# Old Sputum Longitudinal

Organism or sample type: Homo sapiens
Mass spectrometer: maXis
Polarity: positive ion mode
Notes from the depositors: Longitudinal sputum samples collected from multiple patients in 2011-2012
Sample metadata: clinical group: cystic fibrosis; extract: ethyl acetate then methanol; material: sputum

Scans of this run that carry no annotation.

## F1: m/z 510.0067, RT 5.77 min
Dominant [> 40 %]: 475.966, 507.326, 508.328
Intermediate [10–40 %]: 252.101, 298.063, 309.128, 327.067, 395.478, 404.486, 439.195, 469.189, 495.190, 507.511, 508.269

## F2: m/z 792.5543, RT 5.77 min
Dominant [> 40 %]: 437.190, 438.196, 605.548
Intermediate [10–40 %]: 184.089, 268.163, 269.076, 358.889, 375.241, 378.973, 381.250, 407.725, 419.911, 604.550, 789.584

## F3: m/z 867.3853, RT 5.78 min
Dominant [> 40 %]: 453.167, 454.167
Intermediate [10–40 %]: 382.930, 428.030, 437.184, 451.206, 452.210, 455.150, 455.288, 456.173, 499.160, 635.844, 657.150, 779.087

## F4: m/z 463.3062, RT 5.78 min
Dominant [> 40 %]: 463.304
Intermediate [10–40 %]: 119.079, 147.109, 154.990, 156.073, 215.085, 225.986, 227.043, 261.886, 285.043, 292.300, 310.273, 311.122, 428.854

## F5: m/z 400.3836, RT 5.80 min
Dominant [> 40 %]: 338.342
Intermediate [10–40 %]: 130.000, 132.098, 167.059, 177.129, 194.029, 195.139, 203.016, 276.112, 306.674, 339.338, 340.358, 362.937, 368.271

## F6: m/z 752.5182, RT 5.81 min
Dominant [> 40 %]: 437.189
Intermediate [10–40 %]: 337.101, 338.297, 438.195
Minor [≤ 10 %]: 228.271, 242.079, 299.119, 318.063, 339.161, 421.188, 436.223, 439.196, 440.196, 662.132

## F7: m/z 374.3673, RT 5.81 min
Dominant [> 40 %]: 312.322
Intermediate [10–40 %]: 119.007, 147.109, 175.950, 188.182, 228.827, 242.100, 250.861, 255.229, 273.270, 303.175, 313.220, 314.334, 339.870

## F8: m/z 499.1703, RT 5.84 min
Dominant [> 40 %]: 184.066
Intermediate [10–40 %]: 110.969, 115.913, 124.986, 166.996, 210.104, 255.159, 263.053, 281.030, 303.113, 307.081, 311.965, 319.082, 341.305

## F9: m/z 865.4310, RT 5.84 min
Dominant [> 40 %]: 437.199, 451.208, 453.166
Intermediate [10–40 %]: 438.195, 449.288, 452.206, 453.207, 454.170, 455.254, 471.174, 634.840, 744.967, 789.260, 796.520

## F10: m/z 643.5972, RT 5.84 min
Dominant [> 40 %]: 123.005, 171.101, 339.299, 391.301, 392.307, 423.297, 437.189
Intermediate [10–40 %]: 121.006, 138.988, 146.076, 171.011, 372.003, 493.133, 518.211

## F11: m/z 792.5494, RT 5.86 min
Dominant [> 40 %]: 378.332, 399.213, 437.191, 438.195
Intermediate [10–40 %]: 184.071, 185.072, 238.163, 375.179, 377.351, 379.335, 397.121, 438.236, 596.726, 605.548

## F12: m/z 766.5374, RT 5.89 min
Dominant [> 40 %]: 437.188
Intermediate [10–40 %]: 184.059, 297.105, 352.314, 352.363, 398.180, 438.192, 466.271, 502.278, 560.314, 599.850, 601.498, 628.260, 637.996

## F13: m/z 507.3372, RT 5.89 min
Dominant [> 40 %]: 121.056, 142.935, 163.101, 232.092, 233.081, 245.065, 272.917, 289.121, 311.128, 421.195, 437.190, 451.487, 459.180, 462.810

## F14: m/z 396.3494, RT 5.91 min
Dominant [> 40 %]: 96.071, 142.928, 175.146, 220.963, 233.930, 240.944, 292.300, 307.015, 321.949, 327.153, 336.321, 337.334, 338.333, 348.855

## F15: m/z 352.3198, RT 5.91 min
Dominant [> 40 %]: 93.066, 98.965, 136.913, 154.935, 185.219, 200.940, 208.966, 217.111, 310.301, 336.318
Intermediate [10–40 %]: 129.099, 139.106, 157.092, 257.136

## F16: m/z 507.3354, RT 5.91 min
Dominant [> 40 %]: 177.121, 216.977, 223.115, 248.830, 263.053, 282.151, 283.902, 311.124, 312.119, 335.147, 395.485, 404.117, 437.188, 438.207

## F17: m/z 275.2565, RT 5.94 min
Dominant [> 40 %]: 76.996, 117.083, 120.079, 158.988, 167.987, 169.983, 185.048, 262.147
Intermediate [10–40 %]: 102.996, 132.093, 168.985, 184.067, 237.148, 253.082

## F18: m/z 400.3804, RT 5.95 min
Dominant [> 40 %]: 242.139, 313.175, 323.121, 335.147, 336.323, 338.340
Intermediate [10–40 %]: 159.003, 167.050, 180.083, 181.185, 213.963, 266.137, 340.349, 380.348

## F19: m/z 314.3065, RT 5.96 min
Dominant [> 40 %]: 113.001, 121.089, 137.088, 147.071, 147.108, 150.112, 169.034, 204.037, 228.858, 229.032, 278.066, 296.290, 297.126, 298.292

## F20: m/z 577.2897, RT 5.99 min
Dominant [> 40 %]: 311.124
Intermediate [10–40 %]: 142.932, 312.127, 329.132
Minor [≤ 10 %]: 44.947, 111.105, 195.097, 249.119, 292.133, 293.175, 296.869, 308.782, 310.918, 411.171

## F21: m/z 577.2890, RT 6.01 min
Dominant [> 40 %]: 311.123
Intermediate [10–40 %]: 312.131, 313.123, 329.133
Minor [≤ 10 %]: 142.933, 173.088, 217.117, 255.206, 293.171, 311.265, 313.157, 348.209, 371.266, 373.024

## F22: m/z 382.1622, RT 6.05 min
Dominant [> 40 %]: 113.956, 136.916, 154.926, 359.134
Intermediate [10–40 %]: 97.984, 125.057, 131.968, 138.908, 138.931, 197.984, 234.965, 309.159, 323.149, 343.141

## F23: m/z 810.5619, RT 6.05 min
Dominant [> 40 %]: 396.342
Intermediate [10–40 %]: 184.072, 397.344
Minor [≤ 10 %]: 171.109, 207.989, 209.907, 232.131, 254.984, 331.815, 398.343, 435.167, 437.191, 543.308, 599.256

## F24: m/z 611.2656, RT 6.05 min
Dominant [> 40 %]: 292.884, 443.068
Intermediate [10–40 %]: 131.066, 256.878, 274.881, 274.936, 308.152, 352.331, 437.199, 445.084, 514.995, 593.247, 608.296, 609.367

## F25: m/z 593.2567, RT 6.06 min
Dominant [> 40 %]: 311.121
Intermediate [10–40 %]: 138.908, 142.930, 167.974, 210.900, 256.890, 265.112, 272.218, 274.873, 292.887, 305.104, 312.119, 329.138, 526.865

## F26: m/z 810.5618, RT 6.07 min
Dominant [> 40 %]: 396.342
Intermediate [10–40 %]: 180.035, 184.066, 227.115, 315.191, 330.165, 391.877, 397.340, 437.192, 476.052, 485.264, 548.305, 583.042, 774.910

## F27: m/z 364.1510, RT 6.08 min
Dominant [> 40 %]: 136.915, 138.917, 154.926, 172.936
Intermediate [10–40 %]: 78.964, 131.020, 140.911, 192.875, 193.007, 215.890, 243.157, 269.161, 317.995, 323.110

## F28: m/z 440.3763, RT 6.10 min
Dominant [> 40 %]: 110.067, 123.916, 200.092, 211.016, 221.081, 226.142, 264.086, 266.282, 272.051, 295.198, 318.187, 341.294, 387.784, 408.119

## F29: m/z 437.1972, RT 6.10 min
Dominant [> 40 %]: 95.079, 98.979, 157.998, 180.134, 201.781, 248.130, 251.968, 266.276, 267.290, 284.294, 348.844, 365.823, 435.251, 437.195

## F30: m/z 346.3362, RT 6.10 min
Dominant [> 40 %]: 298.305
Intermediate [10–40 %]: 97.070, 106.080, 118.080, 158.923, 173.007, 176.951, 225.947, 228.024, 229.017, 299.316, 300.309, 321.082, 328.318

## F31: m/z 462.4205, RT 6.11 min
Dominant [> 40 %]: 462.415
Intermediate [10–40 %]: 166.128, 221.999, 232.911, 235.042, 237.111, 310.318, 312.267, 329.970, 356.354, 371.941, 381.175, 400.374, 400.434

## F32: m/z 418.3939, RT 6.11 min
Dominant [> 40 %]: 356.350
Intermediate [10–40 %]: 132.096, 146.109, 357.352
Minor [≤ 10 %]: 104.099, 125.055, 144.039, 234.923, 294.316, 312.319, 315.124, 334.350, 336.960, 359.243

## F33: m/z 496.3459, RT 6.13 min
Dominant [> 40 %]: 184.067
Intermediate [10–40 %]: 104.101, 131.068, 149.107, 185.070, 226.115, 228.054, 232.050, 298.060, 313.259, 373.858, 403.134, 453.748, 479.201

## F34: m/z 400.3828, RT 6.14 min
Dominant [> 40 %]: 338.337, 339.343, 340.352
Intermediate [10–40 %]: 111.135, 120.986, 149.039, 164.007, 224.135, 224.168, 277.144, 336.219, 341.121, 344.266, 382.380

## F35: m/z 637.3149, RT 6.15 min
Dominant [> 40 %]: 421.191, 581.241
Intermediate [10–40 %]: 133.080, 147.123, 158.955, 261.754, 375.263, 393.083, 426.077, 438.186, 439.928, 476.812, 499.177, 582.239

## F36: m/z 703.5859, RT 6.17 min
Dominant [> 40 %]: 184.068
Intermediate [10–40 %]: 124.991, 177.964, 185.083, 278.882, 347.196, 350.874, 359.040, 378.330, 399.209, 423.184, 437.199, 495.273, 548.132

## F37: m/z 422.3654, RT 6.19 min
Dominant [> 40 %]: 313.196, 420.274, 422.359
Intermediate [10–40 %]: 157.042, 217.106, 317.924, 328.908, 330.158, 333.172, 353.127, 355.096, 357.222, 360.255, 362.259

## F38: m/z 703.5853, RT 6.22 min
Dominant [> 40 %]: 184.067
Intermediate [10–40 %]: 124.995, 158.091, 185.074, 286.327, 337.272, 358.983, 367.824, 378.328, 432.152, 453.227, 474.743, 555.156, 612.331

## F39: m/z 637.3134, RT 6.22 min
Dominant [> 40 %]: 581.249, 582.233, 583.239
Intermediate [10–40 %]: 102.063, 106.106, 133.083, 134.081, 276.228, 334.157, 382.085, 403.138, 422.384, 525.175, 561.281

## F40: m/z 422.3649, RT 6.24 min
Dominant [> 40 %]: 173.132, 221.117, 224.201, 253.893, 255.153, 258.037, 275.316, 315.895, 318.198, 335.169, 338.338, 352.092, 405.154, 419.266

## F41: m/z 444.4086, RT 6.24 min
Dominant [> 40 %]: 382.364, 383.368, 444.403
Intermediate [10–40 %]: 133.062, 146.109, 157.097, 195.871, 313.971, 339.341, 384.390, 409.108, 432.326, 432.814, 437.184

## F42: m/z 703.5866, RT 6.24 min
Dominant [> 40 %]: 184.069
Intermediate [10–40 %]: 49.023, 72.050, 103.986, 134.914, 183.894, 185.072, 252.939, 265.965, 267.135, 284.993, 424.145, 447.149, 455.789

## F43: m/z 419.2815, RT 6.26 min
Dominant [> 40 %]: 419.276
Intermediate [10–40 %]: 107.086, 144.981, 171.058, 194.984, 221.050, 256.257, 284.288, 285.003, 313.287, 326.334, 356.346, 359.063, 401.283

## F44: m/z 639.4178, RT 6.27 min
Dominant [> 40 %]: 391.307, 438.308, 581.241, 637.312, 639.411
Intermediate [10–40 %]: 105.027, 199.103, 352.713, 392.315, 411.252, 489.768, 522.874, 578.847, 603.331

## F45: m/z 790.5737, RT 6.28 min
Dominant [> 40 %]: 184.067
Intermediate [10–40 %]: 185.078, 187.078, 212.098, 365.127, 367.145, 407.183, 438.191, 447.700, 605.547, 606.570, 669.086, 698.173, 788.590

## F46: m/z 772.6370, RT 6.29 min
Dominant [> 40 %]: 184.067
Intermediate [10–40 %]: 104.950, 185.078, 351.193, 386.258, 420.192, 471.113, 504.709, 504.873, 526.911, 572.869, 578.760, 612.803, 770.649

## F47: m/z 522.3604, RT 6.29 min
Dominant [> 40 %]: 184.068
Intermediate [10–40 %]: 101.057, 135.110, 185.070, 260.109, 276.029, 315.185, 321.236, 339.155, 350.161, 362.039, 407.193, 491.301, 520.419

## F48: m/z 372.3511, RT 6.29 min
Dominant [> 40 %]: 136.920, 138.920, 172.949, 201.948, 211.158, 217.264, 220.934, 264.268, 282.278, 311.160, 313.921, 346.341, 352.040, 357.143

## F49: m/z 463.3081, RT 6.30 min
Dominant [> 40 %]: 463.305
Intermediate [10–40 %]: 129.982, 130.973, 155.084, 188.063, 225.036, 293.305, 295.322, 306.894, 337.194, 339.290, 349.968, 436.892, 460.388

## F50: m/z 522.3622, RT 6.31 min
Dominant [> 40 %]: 184.067
Intermediate [10–40 %]: 124.991, 214.997, 247.091, 296.883, 341.000, 341.294, 341.338, 361.139, 389.267, 415.224, 451.212, 479.114, 503.708

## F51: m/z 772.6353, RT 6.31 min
Dominant [> 40 %]: 184.067
Intermediate [10–40 %]: 129.982, 185.110, 254.984, 310.143, 417.253, 421.029, 474.175, 482.298, 541.155, 575.520, 589.087, 710.593, 770.697

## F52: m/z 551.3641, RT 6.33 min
Dominant [> 40 %]: 551.357
Intermediate [10–40 %]: 184.070, 191.103, 208.125, 258.012, 265.106, 320.858, 357.188, 389.298, 394.142, 413.814, 448.210, 461.341, 513.287

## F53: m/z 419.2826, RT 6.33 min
Dominant [> 40 %]: 102.915, 110.969, 113.022, 149.017, 155.005, 172.066, 198.965, 201.090, 227.199, 249.112, 268.884, 314.059, 331.211, 376.136

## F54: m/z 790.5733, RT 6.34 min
Dominant [> 40 %]: 184.068, 605.545
Intermediate [10–40 %]: 71.047, 134.997, 185.077, 231.160, 232.147, 319.950, 440.251, 482.299, 590.808, 606.545, 607.549, 664.423

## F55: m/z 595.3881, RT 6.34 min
Dominant [> 40 %]: 595.382
Intermediate [10–40 %]: 117.003, 226.888, 263.121, 318.244, 337.227, 339.283, 341.228, 349.250, 356.089, 387.181, 444.662, 465.225, 500.579

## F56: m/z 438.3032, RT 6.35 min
Dominant [> 40 %]: 266.281
Intermediate [10–40 %]: 144.917, 168.060, 181.083, 255.026, 263.980, 267.283, 268.288, 284.293, 296.160, 310.978, 364.251, 420.282, 421.274

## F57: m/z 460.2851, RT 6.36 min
Dominant [> 40 %]: 75.106, 120.960, 145.997, 176.990, 285.030, 310.119, 342.256, 358.230, 399.227, 402.280, 417.232, 419.170, 437.175, 443.249

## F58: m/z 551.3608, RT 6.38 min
Dominant [> 40 %]: 551.355
Intermediate [10–40 %]: 190.097, 219.174, 300.032, 325.195, 429.266, 453.249, 455.921, 458.137, 460.098, 495.841, 510.101, 548.297, 549.499

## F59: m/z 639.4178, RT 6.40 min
Dominant [> 40 %]: 158.960, 233.194, 234.929, 295.185, 317.006, 319.889, 331.124, 365.189, 375.252, 391.297, 463.248, 525.208, 581.244, 637.321

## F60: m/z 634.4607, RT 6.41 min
Dominant [> 40 %]: 130.998, 133.076, 133.104, 177.106, 294.202, 359.244, 368.687, 407.332, 517.664, 525.171, 535.344, 581.236, 582.262, 583.951

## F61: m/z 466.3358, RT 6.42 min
Dominant [> 40 %]: 294.315, 463.299
Intermediate [10–40 %]: 124.007, 203.101, 254.914, 285.056, 285.806, 292.289, 293.288, 304.057, 310.309, 312.319, 367.847, 464.301

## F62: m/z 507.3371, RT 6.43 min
Dominant [> 40 %]: 155.065, 184.070, 324.736, 388.094, 394.307, 411.712, 445.056, 497.357
Intermediate [10–40 %]: 121.058, 284.845, 351.865, 358.143, 390.225, 422.218

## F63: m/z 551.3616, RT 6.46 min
Dominant [> 40 %]: 135.085, 184.066, 219.172, 320.911, 336.854, 365.234, 374.166, 375.379, 416.282, 441.458, 444.246, 462.255, 511.088, 548.380

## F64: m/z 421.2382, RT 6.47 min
Dominant [> 40 %]: 146.975, 221.053, 419.276
Intermediate [10–40 %]: 116.065, 142.933, 151.089, 159.121, 212.067, 216.918, 225.102, 279.192, 293.133, 321.140, 338.196

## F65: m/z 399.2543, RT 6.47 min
Dominant [> 40 %]: 149.056, 232.945, 340.349, 382.307
Intermediate [10–40 %]: 66.053, 98.977, 133.058, 159.001, 166.054, 200.196, 246.985, 289.934, 317.162, 338.371

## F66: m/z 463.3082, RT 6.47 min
Dominant [> 40 %]: 292.297, 294.312, 463.303
Intermediate [10–40 %]: 98.977, 147.102, 155.835, 156.071, 194.992, 260.311, 293.296, 295.315, 312.323, 313.202, 461.294

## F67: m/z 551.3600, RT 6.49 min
Dominant [> 40 %]: 115.951, 119.079, 149.039, 157.075, 173.074, 185.070, 315.707, 355.149, 387.964, 460.221, 468.280, 502.842, 507.497, 537.509

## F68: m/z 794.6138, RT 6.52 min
Dominant [> 40 %]: 184.067, 606.546
Intermediate [10–40 %]: 362.925, 367.186, 409.333, 421.265, 437.183, 438.052, 600.566, 605.256, 605.544, 609.502, 622.801, 626.989

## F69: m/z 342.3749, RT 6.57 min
Dominant [> 40 %]: 105.027, 139.042, 144.926, 163.071, 171.083, 174.178, 212.234, 225.039, 250.984, 258.177, 307.273, 312.875, 313.201, 321.910

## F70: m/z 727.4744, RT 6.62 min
Dominant [> 40 %]: 167.104, 217.076, 219.165, 268.870, 282.279, 339.290, 400.220, 411.922, 457.077, 543.504, 549.312, 629.423, 644.087, 667.488

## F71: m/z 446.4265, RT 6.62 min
Dominant [> 40 %]: 132.095, 175.062, 206.037, 309.944, 332.835, 333.387, 340.358, 379.376, 382.824, 384.382, 385.384, 386.396, 441.152, 443.295

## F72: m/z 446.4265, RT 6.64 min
Dominant [> 40 %]: 384.380, 446.420
Intermediate [10–40 %]: 154.938, 172.055, 176.058, 209.058, 296.328, 340.345, 343.171, 363.756, 372.010, 385.387, 389.212, 425.154

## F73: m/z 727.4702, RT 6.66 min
Dominant [> 40 %]: 132.068, 176.111, 184.068, 292.232, 339.334, 463.209, 527.638, 540.942, 542.490, 588.030, 605.575, 664.345, 666.482, 682.284

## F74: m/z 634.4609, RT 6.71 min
Dominant [> 40 %]: 133.081, 165.084, 265.164, 581.243
Intermediate [10–40 %]: 92.052, 177.108, 248.201, 291.226, 301.141, 337.102, 422.430, 525.179, 582.241, 617.422

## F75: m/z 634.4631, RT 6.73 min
Dominant [> 40 %]: 133.082, 177.105, 226.944, 239.042, 245.184, 291.226, 335.256, 525.177, 581.238
Intermediate [10–40 %]: 128.061, 209.109, 267.271, 292.235, 441.152

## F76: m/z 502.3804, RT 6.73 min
Dominant [> 40 %]: 200.195, 341.298, 461.260, 462.265
Intermediate [10–40 %]: 120.962, 133.078, 137.004, 149.090, 165.081, 195.006, 291.224, 344.122, 369.073, 486.352

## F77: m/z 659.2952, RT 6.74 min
Dominant [> 40 %]: 659.287
Intermediate [10–40 %]: 115.085, 230.138, 265.184, 291.240, 325.658, 330.266, 332.174, 367.358, 486.449, 510.257, 595.386, 655.554, 656.373

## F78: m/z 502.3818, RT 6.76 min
Dominant [> 40 %]: 121.056, 133.078, 200.196, 247.205, 291.228, 341.300, 443.250, 461.258, 502.376
Intermediate [10–40 %]: 71.994, 180.954, 430.970, 457.081, 467.170

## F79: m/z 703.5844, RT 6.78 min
Dominant [> 40 %]: 184.070
Intermediate [10–40 %]: 51.925, 337.267
Minor [≤ 10 %]: 122.935, 177.126, 180.051, 229.122, 340.306, 399.209, 434.827, 485.532, 521.513, 590.986, 652.145

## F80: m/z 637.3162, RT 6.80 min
Dominant [> 40 %]: 525.183, 581.241
Intermediate [10–40 %]: 54.029, 291.228, 317.243, 335.249, 381.284, 417.253, 462.002, 469.120, 484.879, 582.242, 620.307, 634.274

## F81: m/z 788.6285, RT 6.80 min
Dominant [> 40 %]: 184.068
Intermediate [10–40 %]: 185.068, 605.548, 606.561, 607.555
Minor [≤ 10 %]: 104.097, 143.085, 370.209, 432.263, 504.525, 521.241, 606.388, 606.599, 771.662

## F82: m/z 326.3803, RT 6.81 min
Dominant [> 40 %]: 119.086, 120.081, 137.002, 163.027, 171.893, 186.217, 187.225, 216.853, 253.819
Intermediate [10–40 %]: 166.893, 228.930, 247.125, 303.182, 310.911

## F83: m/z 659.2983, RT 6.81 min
Dominant [> 40 %]: 177.111, 311.258, 353.250, 355.227, 386.089, 391.302, 395.390, 399.857, 405.102, 455.788, 459.218, 472.967, 582.245, 593.251

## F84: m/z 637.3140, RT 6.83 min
Dominant [> 40 %]: 581.242
Intermediate [10–40 %]: 133.086, 135.078, 144.072, 289.982, 291.232, 327.164, 372.171, 377.213, 393.081, 436.169, 525.184, 582.238, 583.261

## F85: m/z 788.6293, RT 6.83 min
Dominant [> 40 %]: 184.069
Intermediate [10–40 %]: 605.545, 606.544
Minor [≤ 10 %]: 75.966, 89.885, 228.960, 352.286, 419.177, 503.315, 506.960, 607.559, 687.574, 769.719, 785.591

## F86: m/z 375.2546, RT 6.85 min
Dominant [> 40 %]: 375.249
Intermediate [10–40 %]: 104.992, 119.004, 119.029, 120.010, 128.052, 144.036, 153.083, 181.908, 219.101, 238.013, 249.103, 278.112, 315.199

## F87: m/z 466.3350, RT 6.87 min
Dominant [> 40 %]: 294.310
Intermediate [10–40 %]: 97.092, 173.012, 275.085, 295.316, 312.319, 339.164, 463.302, 464.305
Minor [≤ 10 %]: 197.075, 264.303, 270.010, 318.056, 381.156

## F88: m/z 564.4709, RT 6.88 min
Dominant [> 40 %]: 270.274, 478.226, 564.463
Intermediate [10–40 %]: 160.081, 299.191, 313.153, 321.203, 325.095, 339.228, 369.157, 477.232, 477.786, 490.375, 493.782

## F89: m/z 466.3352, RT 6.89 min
Dominant [> 40 %]: 294.311
Intermediate [10–40 %]: 155.006, 295.317, 312.319, 313.328, 463.297, 464.305
Minor [≤ 10 %]: 142.031, 165.160, 269.063, 272.008, 318.137, 356.181, 392.282

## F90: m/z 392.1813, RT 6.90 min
Dominant [> 40 %]: 136.915, 154.924, 172.936
Intermediate [10–40 %]: 130.991, 134.090, 152.926, 155.036, 156.962, 184.062, 190.944, 228.900, 333.134, 351.147, 387.170

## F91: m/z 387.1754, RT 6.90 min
Dominant [> 40 %]: 136.916, 154.926, 369.164
Intermediate [10–40 %]: 133.094, 143.145, 172.940, 173.130, 182.091, 190.952, 191.174, 287.129, 289.196, 321.196, 385.290
